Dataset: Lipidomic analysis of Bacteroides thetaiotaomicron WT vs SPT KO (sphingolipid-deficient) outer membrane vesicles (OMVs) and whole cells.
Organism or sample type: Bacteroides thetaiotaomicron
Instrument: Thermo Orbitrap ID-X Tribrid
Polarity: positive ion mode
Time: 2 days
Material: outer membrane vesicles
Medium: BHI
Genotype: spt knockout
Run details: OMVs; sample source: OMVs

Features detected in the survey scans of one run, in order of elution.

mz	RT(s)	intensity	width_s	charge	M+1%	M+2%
376.306	240	9.5e4	4	-	-	-
451.165	240	8.5e4	2	-	-	-
466.175	240	7.8e4	2	-	-	-
435.067	240	7.2e4	2	-	-	-
404.337	240	7.1e4	2	-	-	-
523.087	240	5.5e4	2	-	-	-
390.087	240	5.2e4	2	-	-	-
467.094	240	5.1e4	3	-	-	-
801.370	240	2.2e5	2	2	90	-
579.293	240	1.7e5	2	1	33	-
542.207	240	1.7e5	2	1	28	-
547.162	240	1.7e5	2	1	26	-
223.096	240	1.0e5	2	-	-	-
253.180	240	9.1e4	5	-	-	-
339.251	240	7.4e4	2	-	-	-
317.115	240	6.3e4	3	-	-	-
242.284	240	5.7e4	2	-	-	-
293.172	240	5.6e4	4	-	-	-
205.086	241	1.4e5	2	-	-	-
686.331	241	5.3e4	2	2	82	-
401.290	241	5.2e4	5	-	-	-
397.201	241	2.2e5	2	1	25	58
431.421	241	8.6e4	2	-	-	-
419.183	241	3.4e5	2	1	23	10
658.473	241	5.3e4	4	1	35	-
255.232	241	5.0e4	5	-	-	-
315.196	242	2.7e5	2	1	18	-
371.222	242	2.0e5	2	1	24	-
305.232	242	1.8e5	3	1	20	-
327.214	242	1.6e5	3	1	17	-
349.259	242	1.4e5	3	1	18	-
765.360	242	8.5e4	2	2	63	-
322.259	242	8.3e4	3	-	-	-
277.237	242	7.0e4	2	-	-	-
393.204	242	6.2e4	2	-	-	-
423.332	242	5.6e4	3	-	-	-
366.285	242	3.1e5	3	1	19	-
321.263	242	1.8e5	2	1	14	-
249.185	242	1.7e5	3	-	-	-
244.227	242	1.5e5	2	-	-	-
266.209	242	1.1e5	2	-	-	-
338.290	242	8.0e4	2	-	-	-
457.291	242	7.0e4	2	-	-	-
508.384	242	5.8e4	3	-	-	-
269.247	243	1.9e5	2	1	26	-
844.389	243	1.5e5	2	2	91	-
404.337	243	6.8e4	2	-	-	-
382.317	243	6.3e4	2	-	-	-
426.343	243	5.7e4	3	-	-	-
457.258	243	5.3e4	2	-	-	-
491.168	243	5.1e4	2	-	-	-
486.212	243	5.1e4	2	-	-	-
410.311	243	5.0e4	3	-	-	-
423.236	243	1.4e5	2	1	19	-
251.201	243	1.1e5	2	-	-	-
301.216	243	9.7e4	2	-	-	-
418.280	243	8.7e4	2	-	-	-
514.395	243	6.9e4	2	-	-	-
470.369	243	6.9e4	2	-	-	-
558.421	243	6.5e4	2	-	-	-
454.219	243	5.5e4	2	-	-	-
323.198	243	5.0e4	2	-	-	-
401.167	243	1.9e5	2	1	20	-
473.089	243	1.2e5	2	1	22	-
549.076	243	9.1e4	2	-	-	-
437.128	243	8.1e4	2	-	-	-
419.118	243	7.9e4	2	-	-	-
429.162	243	7.6e4	2	-	-	-
499.099	243	7.5e4	2	-	-	-
535.060	243	7.0e4	2	-	-	-
332.331	243	6.9e4	2	-	-	-
309.242	243	6.3e4	3	-	-	-
577.048	243	5.9e4	2	-	-	-
374.327	243	5.2e4	2	-	-	-
653.034	243	5.2e4	2	-	-	-
298.347	244	2.9e5	2	1	19	-
343.132	244	2.6e5	2	1	16	-
318.300	244	2.3e5	2	1	22	-
405.102	244	1.5e5	2	1	16	-
321.149	244	1.0e5	2	-	-	-
607.302	244	1.0e5	2	2	72	-
487.105	244	1.0e5	2	-	-	-
369.141	244	6.1e4	2	-	-	-
241.264	244	5.8e4	2	-	-	-
387.151	244	5.8e4	2	-	-	-
411.119	244	5.8e4	2	-	-	-
513.114	244	5.4e4	2	-	-	-
555.093	244	5.4e4	2	-	-	-
732.547	244	2.3e5	3	1	41	12
372.347	244	9.5e4	5	1	32	-
310.201	244	8.1e4	2	-	-	-
293.175	244	7.4e4	4	-	-	-
228.196	245	1.9e5	3	1	13	-
315.157	245	1.8e5	4	1	19	-
271.227	245	1.3e5	2	-	-	-
293.209	245	1.2e5	3	-	-	-
253.216	245	5.4e4	2	-	-	-
399.109	245	5.1e4	4	-	-	-
267.172	245	2.9e5	2	-	-	-
320.256	245	1.8e5	4	1	15	-
413.230	245	1.2e5	2	-	-	-
280.263	245	9.0e4	3	-	-	-
258.279	245	3.3e5	2	-	-	-
887.407	245	9.2e4	2	2	107	-
424.327	245	6.5e4	3	-	-	-
302.269	246	2.7e5	2	1	18	-
313.274	246	1.0e5	3	-	-	-
409.131	246	5.7e4	2	-	-	-
273.185	246	2.5e5	2	1	20	-
361.222	246	1.9e5	2	1	20	-
273.298	246	1.7e5	3	-	-	-
339.251	246	1.7e5	2	1	17	-
281.247	246	6.5e4	2	-	-	-
259.154	246	6.1e4	2	-	-	-
299.258	246	4.9e4	3	-	-	-
469.277	247	1.7e5	6	-	-	-
329.316	247	1.5e5	2	1	19	-
268.263	247	5.2e4	2	-	-	-
360.347	247	3.0e5	2	1	21	-
317.157	247	2.4e5	6	1	13	8
385.270	247	1.9e5	2	1	23	-
650.320	247	1.5e5	2	2	85	-
425.262	247	1.1e5	2	-	-	-
298.238	247	8.7e4	5	1	26	-
409.316	247	6.0e4	2	-	-	-
441.227	247	5.0e4	2	-	-	-
291.253	247	1.6e5	3	1	19	-
366.285	247	8.4e4	3	1	23	-
335.279	248	2.3e5	4	1	21	-
410.311	248	8.2e4	2	-	-	-
396.332	248	7.4e4	4	-	-	-
383.174	248	6.9e4	6	-	-	-
391.141	248	1.6e5	6	-	-	-
352.306	248	1.3e5	4	1	20	-
355.179	248	1.1e5	6	-	-	-
413.123	248	9.1e4	6	1	22	-
930.425	248	7.5e4	3	2	78	-
454.337	248	6.3e4	2	-	-	-
268.199	248	5.9e4	5	-	-	-
453.111	248	5.2e4	5	-	-	-
391.165	249	7.8e4	2	-	-	-
386.209	249	7.8e4	2	1	35	-
489.108	249	7.2e4	6	-	-	-
498.364	249	7.1e4	2	-	-	-
330.300	249	5.5e4	2	-	-	-
313.120	249	5.5e4	2	-	-	-
470.281	249	5.0e4	5	-	-	-
405.156	249	9.1e4	6	-	-	-
542.390	249	5.2e4	3	-	-	-
370.332	249	2.8e5	2	1	26	-
307.188	249	2.8e5	6	1	18	-
324.251	249	1.8e5	2	-	-	-
414.285	249	1.3e5	2	1	21	-
367.246	249	1.1e5	3	1	27	-
517.081	249	9.6e4	5	-	-	-
351.152	249	6.2e4	5	-	-	-
593.067	249	5.4e4	5	-	-	-
481.110	249	4.9e4	8	-	-	-
502.338	250	2.3e5	2	1	27	-
546.364	250	1.8e5	2	1	33	-
273.206	250	1.7e5	2	1	19	-
277.214	250	1.6e5	2	1	21	-
498.400	250	1.5e5	3	1	21	-
327.253	250	1.3e5	2	1	30	-
329.170	250	1.3e5	6	-	-	-
297.204	250	1.3e5	2	-	-	-
365.124	250	9.1e4	5	-	-	-
475.093	250	9.0e4	6	-	-	-
343.188	250	7.7e4	2	-	-	-
295.188	250	6.9e4	2	-	-	-
488.899	250	6.8e4	5	-	-	-
316.285	250	6.3e4	3	-	-	-
359.335	250	4.8e4	2	-	-	-
693.338	250	1.9e5	2	2	62	-
590.390	250	1.6e5	2	1	30	-
634.416	250	1.1e5	2	1	37	-
670.538	250	1.1e5	2	-	-	-
453.369	250	9.8e4	2	1	29	-
814.520	250	7.7e4	2	-	-	-
819.476	250	7.7e4	2	-	-	-
432.895	250	5.0e4	6	-	-	-
358.891	250	4.9e4	10	-	-	-
678.442	251	7.0e4	2	1	35	-
369.125	251	1.9e5	2	1	26	-
315.193	251	1.7e5	2	1	18	-
237.149	251	1.3e5	2	-	-	-
790.589	251	1.5e5	4	1	46	13
344.316	251	6.5e4	4	-	-	-
377.266	251	5.6e4	2	1	34	-
368.277	252	2.2e5	2	1	21	-
346.295	252	1.1e5	3	1	20	-
269.248	252	7.0e4	3	-	-	-
277.214	252	1.7e5	2	-	-	-
358.332	252	1.2e5	5	-	-	-
371.222	252	9.2e4	2	1	28	-
281.295	253	1.9e5	2	1	18	-
291.253	253	1.4e5	2	1	16	-
237.221	253	7.8e4	2	-	-	-
255.232	253	6.7e4	2	-	-	-
443.205	253	5.4e4	2	-	-	-
